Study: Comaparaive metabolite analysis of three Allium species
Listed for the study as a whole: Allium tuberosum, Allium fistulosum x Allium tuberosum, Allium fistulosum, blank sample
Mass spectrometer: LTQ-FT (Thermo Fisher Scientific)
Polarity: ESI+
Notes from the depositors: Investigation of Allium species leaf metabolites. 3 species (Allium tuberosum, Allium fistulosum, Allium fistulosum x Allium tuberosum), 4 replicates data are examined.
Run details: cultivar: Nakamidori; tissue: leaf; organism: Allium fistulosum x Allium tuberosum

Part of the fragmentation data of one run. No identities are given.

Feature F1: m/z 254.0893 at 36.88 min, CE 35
| m/z | rel. int. |
|---|---|
| 239.2075 | 57 |
| 238.1735 | 15 |
| 236.1178 | 3 |
| 226.0935 | 8 |
| 225.0108 | 12 |
| 222.1268 | 100 |
| 212.1178 | 8 |
| 209.7564 | 4 |
| 198.0494 | 12 |
| 191.1555 | 7 |
| 184.1469 | 2 |
| 182.1914 | 3 |
| 179.9523 | 3 |
| 169.1215 | 4 |
| 167.1642 | 2 |
| 157.1523 | 2 |
| 152.0602 | 99 |
| 151.0372 | 84 |
| 142.0981 | 2 |
| 130.1337 | 11 |
| 129.0485 | 6 |
| 121.9805 | 2 |

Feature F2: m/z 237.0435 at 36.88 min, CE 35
| m/z | rel. int. |
|---|---|
| 221.0679 | 1 |
| 177.0568 | 2 |
| 167.0022 | 2 |
| 166.0929 | 20 |
| 151.1221 | 2 |
| 88.0814 | 1 |
| 86.1208 | 100 |

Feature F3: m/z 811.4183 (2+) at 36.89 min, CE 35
| m/z | rel. int. |
|---|---|
| 1222.5579 | 3 |
| 1221.5880 | 6 |
| 1166.6475 | 3 |
| 1165.6003 | 11 |
| 1164.5302 | 17 |
| 1066.5398 | 5 |
| 1065.4727 | 7 |
| 994.4802 | 4 |
| 801.9108 | 4 |
| 794.1427 | 5 |
| 793.1307 | 7 |
| 789.1689 | 3 |
| 788.4653 | 10 |
| 787.8472 | 11 |
| 737.6008 | 20 |
| 736.5598 | 100 |
| 727.6199 | 3 |
| 723.0599 | 7 |
| 722.3553 | 10 |
| 681.0527 | 11 |
| 680.1027 | 50 |
| 666.0703 | 11 |

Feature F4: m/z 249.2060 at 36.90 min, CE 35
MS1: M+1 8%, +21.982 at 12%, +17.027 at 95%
| m/z | rel. int. |
|---|---|
| 231.0789 | 4 |
| 205.0471 | 2 |
| 191.1439 | 1 |
| 175.0146 | 6 |
| 173.0149 | 100 |
| 133.0244 | 2 |
| 117.0960 | 11 |
| 114.9885 | 32 |
| 101.0075 | 4 |

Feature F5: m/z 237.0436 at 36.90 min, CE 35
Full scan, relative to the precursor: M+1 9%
| m/z | rel. int. |
|---|---|
| 221.1613 | 1 |
| 208.9332 | 2 |
| 177.1289 | 2 |
| 167.1238 | 3 |
| 166.0691 | 20 |
| 151.1581 | 2 |
| 87.0842 | 62 |
| 86.0823 | 100 |

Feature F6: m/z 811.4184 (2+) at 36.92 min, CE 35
| m/z | rel. int. |
|---|---|
| 1222.6348 | 5 |
| 1221.6077 | 6 |
| 1166.5629 | 4 |
| 1165.4958 | 11 |
| 1164.5300 | 15 |
| 1066.5172 | 4 |
| 1065.4576 | 6 |
| 994.4395 | 5 |
| 801.7106 | 7 |
| 794.0010 | 4 |
| 793.2936 | 5 |
| 789.0649 | 7 |
| 788.1119 | 17 |
| 737.5417 | 19 |
| 736.6436 | 100 |
| 727.7709 | 3 |
| 723.6276 | 3 |
| 722.6190 | 9 |
| 680.4893 | 27 |
| 679.7922 | 27 |
| 666.9772 | 5 |
| 666.0450 | 12 |

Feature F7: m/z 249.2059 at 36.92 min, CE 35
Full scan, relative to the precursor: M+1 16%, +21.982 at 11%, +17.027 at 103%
| m/z | rel. int. |
|---|---|
| 231.0800 | 4 |
| 205.0658 | 3 |
| 174.9444 | 5 |
| 173.0105 | 100 |
| 117.0776 | 8 |
| 115.1112 | 28 |
| 101.1032 | 6 |

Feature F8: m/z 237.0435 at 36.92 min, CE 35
| m/z | rel. int. |
|---|---|
| 221.0196 | 1 |
| 209.0947 | 1 |
| 193.0505 | 1 |
| 177.1089 | 2 |
| 167.1655 | 3 |
| 166.0876 | 23 |
| 151.0971 | 2 |
| 87.1088 | 65 |
| 86.0984 | 100 |

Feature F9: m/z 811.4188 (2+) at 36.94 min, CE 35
| m/z | rel. int. |
|---|---|
| 1222.5848 | 7 |
| 1221.5028 | 7 |
| 1166.5627 | 3 |
| 1165.5344 | 11 |
| 1164.5554 | 19 |
| 1066.4501 | 3 |
| 1065.4220 | 7 |
| 994.4675 | 5 |
| 801.7503 | 6 |
| 794.0634 | 6 |
| 793.1535 | 7 |
| 788.5303 | 15 |
| 787.8256 | 10 |
| 737.5024 | 22 |
| 736.5902 | 100 |
| 727.6516 | 6 |
| 723.3663 | 5 |
| 722.5361 | 10 |
| 681.0472 | 10 |
| 680.0652 | 50 |
| 666.9219 | 4 |
| 665.9982 | 10 |

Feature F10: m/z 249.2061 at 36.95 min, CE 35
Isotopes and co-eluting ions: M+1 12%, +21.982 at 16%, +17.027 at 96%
| m/z | rel. int. |
|---|---|
| 230.9928 | 5 |
| 205.0636 | 4 |
| 174.9441 | 5 |
| 173.0810 | 100 |
| 132.9344 | 1 |
| 117.0351 | 11 |
| 114.9880 | 32 |
| 101.0573 | 4 |

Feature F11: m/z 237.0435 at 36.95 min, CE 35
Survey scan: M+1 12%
| m/z | rel. int. |
|---|---|
| 219.1410 | 1 |
| 209.0332 | 2 |
| 177.0968 | 3 |
| 167.1969 | 5 |
| 166.1753 | 38 |
| 151.1431 | 3 |
| 87.1226 | 100 |

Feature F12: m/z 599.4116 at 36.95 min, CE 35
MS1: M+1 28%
| m/z | rel. int. |
|---|---|
| 581.4260 | 40 |
| 563.4310 | 7 |
| 507.4072 | 31 |
| 453.2375 | 5 |
| 441.2411 | 5 |
| 427.3137 | 21 |
| 419.3234 | 11 |
| 401.3957 | 4 |
| 391.3180 | 28 |
| 364.7101 | 5 |
| 359.3837 | 5 |
| 301.3069 | 5 |
| 299.2151 | 13 |
| 287.2154 | 7 |
| 281.1781 | 4 |
| 247.2903 | 13 |
| 221.1285 | 100 |
| 211.2375 | 8 |
| 209.2098 | 7 |
| 207.1896 | 6 |
| 203.1886 | 11 |
| 183.1871 | 5 |

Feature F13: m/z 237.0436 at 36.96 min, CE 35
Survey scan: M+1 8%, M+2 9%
| m/z | rel. int. |
|---|---|
| 221.0645 | 1 |
| 209.1848 | 1 |
| 177.0645 | 3 |
| 167.1694 | 3 |
| 166.1294 | 19 |
| 163.0138 | 1 |
| 151.1463 | 2 |
| 87.0960 | 65 |
| 86.1090 | 100 |

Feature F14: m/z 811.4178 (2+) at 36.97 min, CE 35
| m/z | rel. int. |
|---|---|
| 1222.5503 | 7 |
| 1221.5404 | 11 |
| 1166.5375 | 5 |
| 1165.5396 | 15 |
| 1164.4982 | 26 |
| 1066.4718 | 5 |
| 1065.4728 | 11 |
| 994.5928 | 4 |
| 801.6285 | 11 |
| 794.1485 | 7 |
| 793.2045 | 12 |
| 789.0399 | 4 |
| 788.1322 | 27 |
| 737.0847 | 90 |
| 736.3619 | 100 |
| 727.7790 | 8 |
| 723.5459 | 4 |
| 722.6420 | 19 |
| 680.5739 | 47 |
| 679.7949 | 40 |
| 666.1010 | 21 |
| 308.2056 | 4 |

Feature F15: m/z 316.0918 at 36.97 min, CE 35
| m/z | rel. int. |
|---|---|
| 300.8209 | 7 |
| 298.8130 | 11 |
| 298.0948 | 100 |
| 295.7625 | 3 |
| 293.0949 | 3 |
| 288.0587 | 29 |
| 287.1355 | 7 |
| 283.2725 | 4 |
| 280.0584 | 23 |
| 279.2999 | 24 |
| 275.0303 | 14 |
| 273.2429 | 10 |
| 271.9537 | 10 |
| 270.1122 | 8 |
| 269.3273 | 8 |
| 261.0419 | 35 |
| 256.1821 | 18 |
| 242.2189 | 26 |
| 219.1763 | 3 |
| 203.0512 | 3 |
| 169.1511 | 3 |
| 145.9556 | 6 |

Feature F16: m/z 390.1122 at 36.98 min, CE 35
| m/z | rel. int. |
|---|---|
| 384.2492 | 26 |
| 381.1572 | 33 |
| 375.1039 | 20 |
| 373.3677 | 37 |
| 372.1842 | 98 |
| 371.1766 | 27 |
| 367.1542 | 16 |
| 362.2667 | 27 |
| 360.8340 | 12 |
| 348.7856 | 28 |
| 344.3683 | 17 |
| 343.1170 | 22 |
| 335.0913 | 16 |
| 334.3208 | 14 |
| 333.1456 | 13 |
| 325.9826 | 14 |
| 321.8450 | 24 |
| 319.2293 | 12 |
| 318.1951 | 21 |
| 317.1869 | 14 |
| 307.9413 | 100 |
| 298.2190 | 20 |

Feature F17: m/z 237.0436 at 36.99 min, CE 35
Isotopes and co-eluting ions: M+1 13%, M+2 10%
| m/z | rel. int. |
|---|---|
| 221.0491 | 1 |
| 218.8242 | 1 |
| 177.0558 | 1 |
| 167.1653 | 4 |
| 166.0715 | 20 |
| 151.1318 | 2 |
| 86.1148 | 100 |

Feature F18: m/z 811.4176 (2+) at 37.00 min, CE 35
| m/z | rel. int. |
|---|---|
| 1222.6230 | 9 |
| 1221.5547 | 10 |
| 1166.5536 | 7 |
| 1165.4636 | 18 |
| 1164.5032 | 26 |
| 1066.4633 | 6 |
| 1065.4597 | 11 |
| 994.4860 | 6 |
| 801.6936 | 11 |
| 794.1897 | 6 |
| 793.2300 | 11 |
| 788.9781 | 6 |
| 788.1056 | 28 |
| 737.9559 | 5 |
| 737.0119 | 100 |
| 736.3111 | 94 |
| 727.6995 | 10 |
| 722.6559 | 21 |
| 680.4869 | 51 |
| 679.8383 | 41 |
| 666.0717 | 21 |
| 308.1918 | 5 |

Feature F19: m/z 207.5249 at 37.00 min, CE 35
| m/z | rel. int. |
|---|---|
| 198.9919 | 2 |
| 194.1250 | 5 |
| 193.0532 | 18 |
| 192.0082 | 29 |
| 191.0221 | 100 |
| 189.0443 | 3 |
| 186.8133 | 2 |
| 179.1908 | 3 |
| 175.1825 | 1 |
| 162.9627 | 1 |
| 161.1306 | 1 |
| 151.1306 | 29 |
| 145.1262 | 12 |
| 138.1439 | 2 |
| 132.9658 | 19 |
| 119.1043 | 2 |

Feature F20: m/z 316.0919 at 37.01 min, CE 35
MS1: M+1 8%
| m/z | rel. int. |
|---|---|
| 308.2879 | 13 |
| 302.9941 | 34 |
| 301.0526 | 15 |
| 295.0867 | 12 |
| 291.9466 | 15 |
| 288.1982 | 21 |
| 279.1279 | 31 |
| 274.8565 | 100 |
| 273.1630 | 53 |
| 270.2566 | 13 |
| 269.1873 | 10 |
| 261.1040 | 68 |
| 255.1653 | 11 |
| 250.2463 | 50 |
| 242.2843 | 30 |
| 212.9496 | 14 |
| 212.2631 | 11 |
| 211.0323 | 16 |
| 200.0629 | 11 |
| 193.1287 | 12 |
| 191.1546 | 17 |
| 150.9736 | 15 |

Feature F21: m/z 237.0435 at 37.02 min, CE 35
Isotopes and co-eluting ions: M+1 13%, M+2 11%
| m/z | rel. int. |
|---|---|
| 221.1114 | 2 |
| 167.1322 | 5 |
| 166.1115 | 27 |
| 146.9245 | 1 |
| 86.1133 | 100 |

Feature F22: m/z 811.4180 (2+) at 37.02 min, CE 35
| m/z | rel. int. |
|---|---|
| 1222.5598 | 5 |
| 1221.5549 | 8 |
| 1166.5624 | 3 |
| 1165.5591 | 10 |
| 1164.5405 | 18 |
| 1066.5093 | 5 |
| 1065.5026 | 8 |
| 995.4894 | 3 |
| 994.5215 | 4 |
| 801.7795 | 7 |
| 794.0660 | 4 |
| 793.2059 | 9 |
| 788.5305 | 13 |
| 787.8000 | 11 |
| 737.5649 | 16 |
| 736.5957 | 100 |
| 727.7526 | 5 |
| 723.6789 | 3 |
| 722.6280 | 13 |
| 681.1023 | 9 |
| 680.0994 | 53 |
| 666.0842 | 13 |

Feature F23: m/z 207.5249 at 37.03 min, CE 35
| m/z | rel. int. |
|---|---|
| 200.0486 | 2 |
| 199.0392 | 4 |
| 198.1524 | 2 |
| 193.8642 | 2 |
| 192.9594 | 15 |
| 192.0470 | 32 |
| 191.0159 | 100 |
| 189.0620 | 2 |
| 186.8228 | 2 |
| 151.1713 | 22 |
| 145.1183 | 8 |
| 133.1754 | 12 |

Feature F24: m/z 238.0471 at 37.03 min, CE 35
| m/z | rel. int. |
|---|---|
| 223.0090 | 6 |
| 222.1204 | 3 |
| 220.0520 | 6 |
| 219.1858 | 3 |
| 210.0729 | 11 |
| 207.1455 | 100 |
| 202.0545 | 13 |
| 196.9751 | 9 |
| 193.9484 | 4 |
| 193.1583 | 3 |
| 192.0790 | 9 |
| 178.0450 | 3 |
| 174.0722 | 3 |
| 168.1152 | 8 |
| 167.0765 | 23 |
| 166.1681 | 19 |
| 164.2018 | 7 |
| 162.9568 | 4 |
| 159.9476 | 4 |
| 151.1772 | 3 |
| 87.1147 | 82 |
| 86.0973 | 82 |

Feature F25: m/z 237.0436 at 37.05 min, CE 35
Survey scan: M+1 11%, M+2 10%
| m/z | rel. int. |
|---|---|
| 221.1862 | 1 |
| 219.0912 | 1 |
| 194.1021 | 1 |
| 181.1389 | 2 |
| 166.1534 | 24 |
| 163.0598 | 2 |
| 151.1171 | 2 |
| 147.0176 | 2 |
| 86.1035 | 100 |

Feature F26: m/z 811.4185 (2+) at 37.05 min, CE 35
| m/z | rel. int. |
|---|---|
| 1222.6239 | 4 |
| 1221.5801 | 7 |
| 1166.5835 | 3 |
| 1165.5303 | 12 |
| 1164.5513 | 15 |
| 1066.5518 | 3 |
| 1065.4658 | 6 |
| 994.4387 | 4 |
| 801.7164 | 6 |
| 793.5870 | 9 |
| 792.8099 | 3 |
| 789.0277 | 5 |
| 788.0734 | 17 |
| 737.4771 | 20 |
| 736.5648 | 100 |
| 727.7303 | 4 |
| 722.6353 | 15 |
| 680.9636 | 10 |
| 680.0762 | 49 |
| 666.5016 | 8 |
| 665.7504 | 7 |
| 308.2401 | 3 |

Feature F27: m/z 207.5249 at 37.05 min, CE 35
| m/z | rel. int. |
|---|---|
| 204.9772 | 1 |
| 199.1865 | 2 |
| 194.0907 | 4 |
| 192.9786 | 20 |
| 191.9886 | 33 |
| 191.0013 | 100 |
| 189.1124 | 1 |
| 186.9404 | 2 |
| 181.1958 | 1 |
| 179.1028 | 1 |
| 165.9757 | 2 |
| 151.1554 | 42 |
| 145.0401 | 11 |
| 133.0735 | 27 |

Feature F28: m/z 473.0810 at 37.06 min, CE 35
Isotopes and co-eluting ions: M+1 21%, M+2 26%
| m/z | rel. int. |
|---|---|
| 463.8052 | 3 |
| 458.2777 | 3 |
| 457.0151 | 11 |
| 455.2467 | 8 |
| 449.4074 | 3 |
| 445.4615 | 3 |
| 444.1122 | 2 |
| 442.8070 | 2 |
| 441.3177 | 13 |
| 437.2409 | 4 |
| 427.0960 | 65 |
| 413.3207 | 4 |
| 381.2198 | 3 |
| 374.1946 | 5 |
| 354.3637 | 3 |
| 336.1193 | 3 |
| 278.6936 | 8 |
| 261.1244 | 10 |
| 236.8010 | 100 |
| 236.0570 | 23 |
| 162.9463 | 72 |
| 147.0446 | 61 |

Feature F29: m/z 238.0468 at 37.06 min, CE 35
| m/z | rel. int. |
|---|---|
| 225.9970 | 5 |
| 223.0618 | 3 |
| 221.1828 | 4 |
| 220.2667 | 9 |
| 210.0619 | 7 |
| 207.0794 | 100 |
| 202.1338 | 28 |
| 196.9906 | 12 |
| 193.9183 | 13 |
| 191.9418 | 9 |
| 180.1763 | 3 |
| 178.9724 | 2 |
| 178.1042 | 6 |
| 176.1984 | 2 |
| 168.1347 | 13 |
| 167.1671 | 59 |
| 166.1037 | 29 |
| 159.9941 | 4 |
| 152.0296 | 4 |
| 151.1049 | 5 |
| 148.0785 | 2 |
| 112.0144 | 2 |

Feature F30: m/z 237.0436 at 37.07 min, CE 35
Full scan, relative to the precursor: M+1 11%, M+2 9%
| m/z | rel. int. |
|---|---|
| 222.2095 | 1 |
| 221.0839 | 7 |
| 219.2751 | 3 |
| 204.9249 | 2 |
| 190.9252 | 4 |
| 180.9234 | 2 |
| 167.1995 | 44 |
| 166.1075 | 100 |
| 163.0431 | 5 |
| 146.9071 | 1 |

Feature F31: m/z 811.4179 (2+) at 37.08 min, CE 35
| m/z | rel. int. |
|---|---|
| 1222.6091 | 7 |
| 1221.5789 | 11 |
| 1166.5525 | 6 |
| 1165.5078 | 16 |
| 1164.5356 | 30 |
| 1066.4761 | 6 |
| 1065.4641 | 13 |
| 994.3864 | 7 |
| 801.7883 | 11 |
| 794.0405 | 6 |
| 793.3364 | 10 |
| 789.0173 | 9 |
| 788.1021 | 30 |
| 737.0098 | 100 |
| 736.2933 | 91 |
| 728.1431 | 7 |
| 723.5500 | 4 |
| 722.6343 | 20 |
| 680.5408 | 44 |
| 679.7776 | 42 |
| 666.1171 | 22 |
| 456.2933 | 4 |

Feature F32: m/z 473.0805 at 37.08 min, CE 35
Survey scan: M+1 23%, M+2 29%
| m/z | rel. int. |
|---|---|
| 457.0852 | 5 |
| 455.0562 | 11 |
| 454.0930 | 4 |
| 443.9387 | 3 |
| 441.1825 | 12 |
| 431.2341 | 3 |
| 428.1745 | 2 |
| 427.0490 | 50 |
| 418.8994 | 2 |
| 413.2135 | 4 |
| 391.2384 | 3 |
| 385.0872 | 6 |
| 381.3463 | 5 |
| 350.8162 | 2 |
| 343.2623 | 2 |
| 326.9161 | 2 |
| 278.7668 | 3 |
| 261.1908 | 17 |
| 236.8046 | 100 |
| 236.1405 | 22 |
| 162.9771 | 79 |
| 147.1199 | 52 |

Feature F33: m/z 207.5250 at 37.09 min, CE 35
| m/z | rel. int. |
|---|---|
| 199.0953 | 2 |
| 198.2096 | 4 |
| 196.0144 | 2 |
| 194.0292 | 5 |
| 193.0838 | 18 |
| 192.0209 | 29 |
| 190.9771 | 100 |
| 188.9697 | 3 |
| 181.1236 | 2 |
| 180.0991 | 1 |
| 166.0289 | 2 |
| 151.0661 | 31 |
| 145.1521 | 10 |
| 133.0970 | 11 |

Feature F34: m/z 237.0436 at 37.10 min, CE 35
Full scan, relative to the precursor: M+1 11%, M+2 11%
| m/z | rel. int. |
|---|---|
| 221.0678 | 1 |
| 167.1576 | 6 |
| 166.1427 | 21 |
| 151.0840 | 2 |
| 87.0948 | 60 |
| 86.1025 | 100 |

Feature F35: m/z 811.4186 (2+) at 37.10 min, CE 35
| m/z | rel. int. |
|---|---|
| 1222.5801 | 8 |
| 1221.5266 | 11 |
| 1166.5789 | 7 |
| 1165.5398 | 17 |
| 1164.5481 | 32 |
| 1066.4583 | 8 |
| 1065.4686 | 12 |
| 994.4221 | 9 |
| 801.6953 | 14 |
| 793.9484 | 5 |
| 793.1902 | 12 |
| 788.1363 | 34 |
| 737.9748 | 6 |
| 736.9879 | 100 |
| 736.3448 | 100 |
| 727.6216 | 10 |
| 722.6443 | 17 |
| 681.0192 | 19 |
| 680.0793 | 82 |
| 666.5168 | 16 |
| 665.8541 | 14 |
| 308.2348 | 5 |

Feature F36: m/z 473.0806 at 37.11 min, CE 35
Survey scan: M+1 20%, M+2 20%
| m/z | rel. int. |
|---|---|
| 463.8136 | 6 |
| 462.9907 | 9 |
| 457.1139 | 20 |
| 455.2843 | 26 |
| 454.2072 | 12 |
| 441.0002 | 25 |
| 432.2661 | 7 |
| 431.1330 | 9 |
| 429.1530 | 7 |
| 427.1096 | 100 |
| 426.4435 | 10 |
| 414.2399 | 7 |
| 413.2701 | 8 |
| 399.0625 | 9 |
| 380.9963 | 7 |
| 354.8462 | 8 |
| 278.8893 | 10 |
| 261.1616 | 42 |
| 236.8634 | 42 |
| 236.1167 | 27 |
| 163.0384 | 53 |
| 147.0741 | 53 |

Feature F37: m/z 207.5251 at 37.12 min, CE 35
| m/z | rel. int. |
|---|---|
| 199.1734 | 5 |
| 198.0901 | 1 |
| 194.0455 | 2 |
| 193.0545 | 19 |
| 192.0676 | 31 |
| 191.0246 | 100 |
| 189.0845 | 2 |
| 179.0042 | 3 |
| 175.1541 | 1 |
| 165.8668 | 1 |
| 161.1871 | 2 |
| 151.0319 | 23 |
| 149.1464 | 1 |
| 145.1674 | 10 |
| 133.1362 | 11 |

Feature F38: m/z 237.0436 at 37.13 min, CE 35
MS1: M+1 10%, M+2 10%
| m/z | rel. int. |
|---|---|
| 219.2040 | 2 |
| 177.1540 | 2 |
| 167.1420 | 4 |
| 166.1069 | 24 |
| 163.0117 | 3 |
| 151.0621 | 2 |
| 88.1027 | 5 |
| 87.0921 | 71 |
| 86.1033 | 100 |

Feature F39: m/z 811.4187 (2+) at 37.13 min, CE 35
| m/z | rel. int. |
|---|---|
| 1222.5786 | 5 |
| 1221.4802 | 6 |
| 1166.5482 | 3 |
| 1165.5128 | 9 |
| 1164.5591 | 17 |
| 1066.5610 | 4 |
| 1065.4890 | 6 |
| 994.4432 | 3 |
| 801.6971 | 6 |
| 794.0768 | 4 |
| 793.2758 | 9 |
| 789.0947 | 4 |
| 788.1322 | 18 |
| 737.5644 | 14 |
| 736.5789 | 100 |
| 727.9831 | 5 |
| 723.5837 | 3 |
| 722.6705 | 14 |
| 681.0652 | 8 |
| 680.1110 | 50 |
| 666.0660 | 14 |
| 308.2405 | 2 |

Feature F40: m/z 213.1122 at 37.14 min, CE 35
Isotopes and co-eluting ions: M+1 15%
| m/z | rel. int. |
|---|---|
| 171.1641 | 2 |
| 157.0871 | 7 |
| 155.9770 | 100 |
| 153.0338 | 2 |
| 143.0563 | 4 |
| 111.1247 | 1 |

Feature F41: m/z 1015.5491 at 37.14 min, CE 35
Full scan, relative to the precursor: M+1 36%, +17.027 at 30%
| m/z | rel. int. |
|---|---|
| 996.3866 | 53 |
| 992.3799 | 40 |
| 983.7261 | 41 |
| 980.6082 | 100 |
| 965.4164 | 9 |
| 942.7345 | 52 |
| 924.7925 | 24 |
| 915.4828 | 27 |
| 886.0592 | 19 |
| 855.0571 | 11 |
| 835.4517 | 42 |
| 805.1665 | 61 |
| 803.0215 | 60 |
| 779.0709 | 79 |
| 691.6778 | 24 |
| 680.7372 | 58 |
| 614.5068 | 21 |
| 574.5511 | 28 |
| 534.2894 | 18 |
| 511.8056 | 34 |
| 413.3786 | 10 |
| 373.7135 | 12 |

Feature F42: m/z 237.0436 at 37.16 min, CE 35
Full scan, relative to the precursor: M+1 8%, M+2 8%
| m/z | rel. int. |
|---|---|
| 220.9492 | 4 |
| 219.1625 | 2 |
| 218.2661 | 2 |
| 216.0816 | 1 |
| 193.0673 | 2 |
| 181.0732 | 1 |
| 179.1260 | 1 |
| 177.0509 | 1 |
| 173.1014 | 1 |
| 167.1952 | 13 |
| 166.0891 | 100 |
| 163.0954 | 2 |
| 151.0171 | 12 |
| 149.1423 | 1 |

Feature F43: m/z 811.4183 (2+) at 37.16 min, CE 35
| m/z | rel. int. |
|---|---|
| 1222.5674 | 8 |
| 1221.5833 | 13 |
| 1166.5547 | 6 |
| 1165.5262 | 19 |
| 1164.5093 | 31 |
| 1066.5582 | 6 |
| 1065.5205 | 12 |
| 994.4124 | 7 |
| 801.8794 | 10 |
| 794.0848 | 5 |
| 793.2021 | 14 |
| 789.1171 | 7 |
| 788.1046 | 28 |
| 737.9415 | 9 |
| 736.9885 | 100 |
| 736.3314 | 91 |
| 727.7419 | 10 |
| 722.6544 | 24 |
| 680.4942 | 47 |
| 679.8194 | 49 |
| 666.9808 | 5 |
| 665.9780 | 26 |

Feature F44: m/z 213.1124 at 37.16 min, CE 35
| m/z | rel. int. |
|---|---|
| 157.1546 | 6 |
| 156.0683 | 100 |
| 155.0393 | 3 |
| 153.1156 | 2 |
| 143.0352 | 1 |
| 139.0745 | 1 |

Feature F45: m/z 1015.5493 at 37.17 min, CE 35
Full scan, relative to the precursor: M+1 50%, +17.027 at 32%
| m/z | rel. int. |
|---|---|
| 1002.1604 | 100 |
| 999.9615 | 21 |
| 999.2458 | 48 |
| 991.4767 | 40 |
| 983.7056 | 28 |
| 969.7421 | 36 |
| 959.5934 | 18 |
| 944.3864 | 33 |
| 918.1934 | 74 |
| 853.5282 | 56 |
| 837.8103 | 39 |
| 807.1178 | 43 |
| 806.0114 | 30 |
| 783.2579 | 97 |
| 782.1367 | 22 |
| 723.6487 | 35 |
| 697.4760 | 19 |
| 661.6322 | 44 |
| 600.7070 | 19 |
| 564.3939 | 26 |
| 467.2545 | 36 |
| 445.9449 | 21 |

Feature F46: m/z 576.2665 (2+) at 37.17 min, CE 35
| m/z | rel. int. |
|---|---|
| 564.0223 | 34 |
| 561.1409 | 14 |
| 559.9850 | 20 |
| 558.4255 | 42 |
| 557.2914 | 41 |
| 551.8112 | 14 |
| 533.6230 | 16 |
| 531.7377 | 14 |
| 520.0542 | 15 |
| 502.0649 | 100 |
| 501.3270 | 16 |
| 489.6878 | 16 |
| 441.8445 | 34 |
| 440.3455 | 12 |
| 427.0792 | 12 |
| 396.2903 | 13 |
| 395.2944 | 27 |
| 368.4086 | 14 |
| 339.9299 | 22 |
| 339.0537 | 22 |
| 337.0991 | 15 |
| 279.1417 | 14 |

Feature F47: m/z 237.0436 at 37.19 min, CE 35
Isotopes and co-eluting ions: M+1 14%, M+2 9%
| m/z | rel. int. |
|---|---|
| 221.9466 | 1 |
| 220.9758 | 4 |
| 219.1641 | 2 |
| 180.1633 | 1 |
| 177.0593 | 4 |
| 167.1474 | 12 |
| 166.1485 | 100 |
| 163.0415 | 3 |
| 147.0674 | 2 |
| 88.1032 | 13 |

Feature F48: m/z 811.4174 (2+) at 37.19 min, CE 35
| m/z | rel. int. |
|---|---|
| 1222.6057 | 4 |
| 1221.5515 | 7 |
| 1165.5249 | 11 |
| 1164.4778 | 15 |
| 1066.5684 | 4 |
| 1065.4465 | 6 |
| 994.4523 | 3 |
| 801.6865 | 6 |
| 794.0801 | 4 |
| 793.2184 | 9 |
| 788.9459 | 3 |
| 788.1298 | 16 |
| 737.4978 | 21 |
| 736.5680 | 100 |
| 727.7486 | 5 |
| 723.0526 | 6 |
| 722.4128 | 6 |
| 681.0121 | 12 |
| 680.0750 | 49 |
| 666.8244 | 3 |
| 666.0701 | 13 |
| 308.2088 | 3 |

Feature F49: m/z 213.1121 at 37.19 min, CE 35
| m/z | rel. int. |
|---|---|
| 195.0940 | 1 |
| 183.1866 | 2 |
| 177.1298 | 1 |
| 157.0173 | 12 |
| 156.0290 | 100 |
| 155.0223 | 3 |
| 153.0490 | 1 |
| 143.0701 | 5 |
| 113.0076 | 1 |

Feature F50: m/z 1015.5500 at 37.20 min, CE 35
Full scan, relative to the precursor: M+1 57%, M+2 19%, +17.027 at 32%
| m/z | rel. int. |
|---|---|
| 998.4099 | 32 |
| 997.3384 | 85 |
| 984.8148 | 35 |
| 979.3381 | 24 |
| 978.5265 | 82 |
| 972.4553 | 68 |
| 948.8346 | 100 |
| 875.1572 | 82 |
| 867.4135 | 21 |
| 852.5117 | 20 |
| 838.1013 | 72 |
| 836.0011 | 18 |
| 817.4064 | 22 |
| 812.3534 | 39 |
| 795.3986 | 62 |
| 790.4883 | 49 |
| 779.1587 | 23 |
| 754.7844 | 62 |
| 700.1624 | 64 |
| 668.5577 | 39 |
| 649.4997 | 26 |
| 496.2841 | 61 |

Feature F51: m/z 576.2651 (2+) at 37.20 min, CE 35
| m/z | rel. int. |
|---|---|
| 564.8478 | 16 |
| 564.1772 | 12 |
| 563.4917 | 13 |
| 562.1617 | 11 |
| 561.2415 | 15 |
| 560.1912 | 18 |
| 559.1148 | 13 |
| 558.2585 | 44 |
| 557.4007 | 27 |
| 519.5648 | 21 |
| 501.8242 | 100 |
| 489.4262 | 28 |
| 479.6993 | 12 |
| 441.8903 | 40 |
| 437.7194 | 13 |
| 429.9355 | 11 |
| 428.3007 | 21 |
| 395.8273 | 20 |
| 365.1566 | 25 |
| 340.1337 | 13 |
| 339.1779 | 16 |
| 286.1207 | 23 |

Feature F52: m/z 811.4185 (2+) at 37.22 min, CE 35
| m/z | rel. int. |
|---|---|
| 1222.6077 | 9 |
| 1221.5869 | 12 |
| 1166.5266 | 6 |
| 1165.5540 | 14 |
| 1164.5454 | 24 |
| 1066.5352 | 7 |
| 1065.4797 | 11 |
| 994.4819 | 6 |
| 801.7927 | 7 |
| 793.4431 | 14 |
| 789.0547 | 7 |
| 788.1088 | 28 |
| 737.9348 | 5 |
| 737.0375 | 82 |
| 736.3605 | 100 |
| 727.7919 | 9 |
| 723.5395 | 4 |
| 722.6005 | 17 |
| 680.5096 | 43 |
| 679.7778 | 46 |
| 667.0039 | 5 |
| 666.0782 | 23 |

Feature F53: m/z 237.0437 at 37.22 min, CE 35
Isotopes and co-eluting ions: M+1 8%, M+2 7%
| m/z | rel. int. |
|---|---|
| 222.1915 | 1 |
| 220.9517 | 5 |
| 177.1516 | 1 |
| 167.0977 | 10 |
| 166.0398 | 100 |
| 152.1387 | 2 |
| 151.1712 | 6 |

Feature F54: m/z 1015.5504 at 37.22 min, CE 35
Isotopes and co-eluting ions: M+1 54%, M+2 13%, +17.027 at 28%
| m/z | rel. int. |
|---|---|
| 968.5359 | 24 |
| 958.5996 | 48 |
| 952.7816 | 17 |
| 944.5896 | 56 |
| 872.4258 | 23 |
| 851.1149 | 100 |
| 828.9803 | 25 |
| 811.5297 | 11 |
| 792.7640 | 18 |
| 788.2549 | 30 |
| 782.2942 | 61 |
| 778.8474 | 18 |
| 706.8942 | 22 |
| 698.3756 | 38 |
| 676.7457 | 12 |
| 569.3561 | 20 |
| 521.4126 | 10 |
| 470.0219 | 22 |
| 463.2275 | 11 |
| 438.9016 | 28 |
| 432.2722 | 37 |
| 368.1636 | 39 |

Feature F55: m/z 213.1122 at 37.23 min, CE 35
| m/z | rel. int. |
|---|---|
| 195.0802 | 2 |
| 185.1751 | 1 |
| 157.1328 | 9 |
| 156.0047 | 100 |
| 155.1449 | 5 |
| 153.0362 | 3 |
| 143.1199 | 6 |
| 138.9903 | 2 |
| 127.0416 | 1 |
| 111.0752 | 2 |

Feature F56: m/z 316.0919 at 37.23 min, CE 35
| m/z | rel. int. |
|---|---|
| 307.9539 | 8 |
| 307.3417 | 7 |
| 306.6712 | 10 |
| 300.7088 | 5 |
| 298.3597 | 100 |
| 292.8989 | 20 |
| 288.2173 | 12 |
| 287.2841 | 7 |
| 286.2061 | 7 |
| 281.1475 | 13 |
| 280.2960 | 33 |
| 275.0260 | 93 |
| 274.1003 | 4 |
| 272.9834 | 9 |
| 262.7625 | 6 |
| 261.1964 | 23 |
| 256.1258 | 5 |
| 255.2883 | 6 |
| 250.3151 | 14 |
| 213.2406 | 7 |
| 212.2688 | 18 |
| 106.0214 | 5 |

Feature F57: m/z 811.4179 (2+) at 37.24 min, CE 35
| m/z | rel. int. |
|---|---|
| 1222.6005 | 7 |
| 1221.5148 | 13 |
| 1166.6047 | 5 |
| 1165.5225 | 18 |
| 1164.5186 | 26 |
| 1066.5201 | 7 |
| 1065.4697 | 10 |
| 994.5610 | 6 |
| 801.7006 | 12 |
| 793.6921 | 9 |
| 788.9083 | 10 |
| 788.0388 | 29 |
| 738.0056 | 6 |
| 737.0032 | 100 |
| 736.2956 | 85 |
| 728.3582 | 5 |
| 727.6466 | 5 |
| 723.4437 | 5 |
| 722.6425 | 16 |
| 680.5292 | 43 |
| 679.8989 | 50 |
| 666.0910 | 19 |

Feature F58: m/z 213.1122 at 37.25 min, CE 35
| m/z | rel. int. |
|---|---|
| 195.1668 | 1 |
| 157.0479 | 4 |
| 156.1102 | 100 |
| 152.9179 | 2 |
| 143.0949 | 5 |

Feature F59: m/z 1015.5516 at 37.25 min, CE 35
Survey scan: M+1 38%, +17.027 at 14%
| m/z | rel. int. |
|---|---|
| 1000.5626 | 21 |
| 997.3467 | 13 |
| 995.2034 | 6 |
| 972.0944 | 100 |
| 948.8318 | 11 |
| 924.8716 | 9 |
| 922.3766 | 28 |
| 896.1174 | 55 |
| 889.5308 | 18 |
| 871.2473 | 9 |
| 869.0890 | 12 |
| 867.3666 | 11 |
| 863.0546 | 29 |
| 830.0741 | 33 |
| 790.8944 | 6 |
| 754.4447 | 6 |
| 709.0742 | 16 |
| 691.5037 | 10 |
| 684.0604 | 8 |
| 632.6479 | 37 |
| 611.4596 | 8 |
| 461.9105 | 14 |

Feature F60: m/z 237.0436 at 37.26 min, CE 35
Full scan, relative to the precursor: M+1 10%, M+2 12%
| m/z | rel. int. |
|---|---|
| 167.0991 | 5 |
| 166.0875 | 33 |
| 151.1806 | 2 |
| 87.1153 | 100 |

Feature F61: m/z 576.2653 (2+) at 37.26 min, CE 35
| m/z | rel. int. |
|---|---|
| 666.3881 | 29 |
| 564.1649 | 33 |
| 561.1465 | 56 |
| 560.3323 | 77 |
| 559.5156 | 44 |
| 558.5101 | 51 |
| 557.7150 | 69 |
| 554.4676 | 47 |
| 545.1891 | 34 |
| 540.2861 | 36 |
| 527.4023 | 49 |
| 524.9216 | 51 |
| 501.9339 | 37 |
| 496.9448 | 34 |
| 491.4719 | 32 |
| 489.3326 | 72 |
| 485.1619 | 24 |
| 450.4279 | 28 |
| 442.0156 | 100 |
| 427.8727 | 32 |
| 365.2286 | 36 |
| 286.1501 | 25 |

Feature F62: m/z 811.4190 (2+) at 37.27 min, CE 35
| m/z | rel. int. |
|---|---|
| 1222.5437 | 4 |
| 1221.5424 | 7 |
| 1166.5878 | 3 |
| 1165.6190 | 8 |
| 1164.5718 | 17 |
| 1066.4768 | 4 |
| 1065.4563 | 8 |
| 994.5190 | 4 |
| 801.7515 | 7 |
| 794.0798 | 4 |
| 793.2098 | 7 |
| 788.5716 | 13 |
| 787.8719 | 10 |
| 737.4944 | 20 |
| 736.5724 | 100 |
| 727.7353 | 4 |
| 722.6611 | 15 |
| 680.9899 | 10 |
| 680.0747 | 48 |
| 666.9088 | 3 |
| 665.9767 | 13 |
| 308.2748 | 3 |

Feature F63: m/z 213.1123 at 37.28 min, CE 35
| m/z | rel. int. |
|---|---|
| 195.0509 | 3 |
| 185.0261 | 2 |
| 171.0661 | 2 |
| 157.0676 | 7 |
| 156.0061 | 100 |
| 155.0201 | 5 |
| 153.0004 | 2 |
| 143.1482 | 5 |
